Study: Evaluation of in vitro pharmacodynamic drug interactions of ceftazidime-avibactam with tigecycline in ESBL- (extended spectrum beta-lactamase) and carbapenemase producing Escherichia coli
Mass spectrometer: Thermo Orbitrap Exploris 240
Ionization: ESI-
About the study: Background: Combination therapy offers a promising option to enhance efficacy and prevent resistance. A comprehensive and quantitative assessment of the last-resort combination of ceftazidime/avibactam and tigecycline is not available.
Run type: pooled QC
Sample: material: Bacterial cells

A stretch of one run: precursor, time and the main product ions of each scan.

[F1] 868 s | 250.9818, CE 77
peak_mz, Relative (%)
67.2894, 90
131.3191, 100
174.4881, 88

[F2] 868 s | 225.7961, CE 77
peak_mz, Relative (%)
123.9021, 23
125.9001, 100
127.8979, 27
225.7965, 30

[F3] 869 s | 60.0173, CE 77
peak_mz, Relative (%)
60.0173, 100

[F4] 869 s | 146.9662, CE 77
peak_mz, Relative (%)
45.9936, 8
61.9885, 100

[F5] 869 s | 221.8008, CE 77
peak_mz, Relative (%)
68.2787, 4
94.3602, 4
102.2254, 4
123.9022, 100
145.2273, 4

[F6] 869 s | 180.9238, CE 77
peak_mz, Relative (%)
64.9253, 18
83.0251, 100
112.9229, 20
159.0600, 18
180.9243, 24

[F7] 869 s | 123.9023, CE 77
peak_mz, Relative (%)
41.0145, 3
110.0892, 2
123.9023, 100

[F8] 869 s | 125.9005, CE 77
peak_mz, Relative (%)
54.8102, 2
65.6893, 2
77.7399, 2
85.7654, 2
94.9665, 2
96.5382, 2
125.9000, 100

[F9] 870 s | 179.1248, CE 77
peak_mz, Relative (%)
42.0180, 5
136.0997, 100
162.0983, 4
179.1251, 7

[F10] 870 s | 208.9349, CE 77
peak_mz, Relative (%)
105.6399, 68
144.9713, 100
180.6171, 74

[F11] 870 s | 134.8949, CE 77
peak_mz, Relative (%)
45.0182, 2
75.9308, 2
82.9271, 2
99.9260, 13
134.8949, 100

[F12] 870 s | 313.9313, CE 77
peak_mz, Relative (%)
61.9885, 100
68.9253, 12
74.9524, 11
137.1368, 9
138.1687, 12
152.8610, 11
267.0792, 11

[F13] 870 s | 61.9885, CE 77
peak_mz, Relative (%)
45.9936, 6
61.9885, 100

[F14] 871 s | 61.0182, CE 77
peak_mz, Relative (%)
60.9933, 1
61.0182, 100

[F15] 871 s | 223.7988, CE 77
peak_mz, Relative (%)
53.2095, 6
55.8657, 6
87.4035, 6
123.9023, 88
125.9000, 100
223.7983, 20

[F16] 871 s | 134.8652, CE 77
peak_mz, Relative (%)
57.9433, 2
99.9261, 14
134.8658, 100

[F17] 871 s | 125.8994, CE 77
peak_mz, Relative (%)
51.2663, 2
51.3835, 2
61.9352, 2
75.1257, 2
125.9001, 100

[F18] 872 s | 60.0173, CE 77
peak_mz, Relative (%)
59.0140, 1
60.0173, 100

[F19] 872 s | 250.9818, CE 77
peak_mz, Relative (%)
61.0205, 96
61.8795, 80
67.3618, 96
80.2225, 83
101.9579, 91
107.5426, 88
196.9942, 100

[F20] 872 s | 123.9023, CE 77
peak_mz, Relative (%)
41.0146, 1
79.8709, 1
94.0300, 2
123.9024, 100

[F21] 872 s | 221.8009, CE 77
peak_mz, Relative (%)
52.3513, 5
52.8001, 5
60.7940, 5
112.1047, 5
123.9023, 100
221.8017, 11

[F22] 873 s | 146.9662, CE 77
peak_mz, Relative (%)
57.0349, 9
57.9761, 10
61.9885, 100
129.0199, 13

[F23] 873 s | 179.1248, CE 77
peak_mz, Relative (%)
42.0180, 6
136.0996, 100
179.1251, 5

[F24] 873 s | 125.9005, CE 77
peak_mz, Relative (%)
45.2794, 2
46.3217, 2
49.9226, 2
55.9298, 2
69.7048, 2
71.5397, 2
71.7006, 2
116.4142, 2
125.9001, 100

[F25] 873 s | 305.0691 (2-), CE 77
peak_mz, Relative (%)
72.0909, 53
93.3169, 50
108.8961, 56
128.0353, 100
143.0472, 88
153.0684, 50
162.9167, 54
198.1319, 52
297.4197, 61
368.1962, 50

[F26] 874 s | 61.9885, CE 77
peak_mz, Relative (%)
45.9936, 7
61.9885, 100

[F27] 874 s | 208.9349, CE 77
peak_mz, Relative (%)
69.7133, 73
78.2407, 82
90.4641, 78
103.3180, 100
123.4702, 71
135.7420, 73

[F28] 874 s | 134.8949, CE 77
peak_mz, Relative (%)
65.8948, 2
99.9261, 13
117.0088, 2
134.8950, 100

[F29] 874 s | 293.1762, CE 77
peak_mz, Relative (%)
78.9594, 8
86.9363, 7
190.0439, 9
220.1480, 65
221.1550, 100
236.1058, 59

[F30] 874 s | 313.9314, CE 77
peak_mz, Relative (%)
50.5778, 16
54.2020, 17
61.9886, 100
76.7630, 15
111.4392, 16
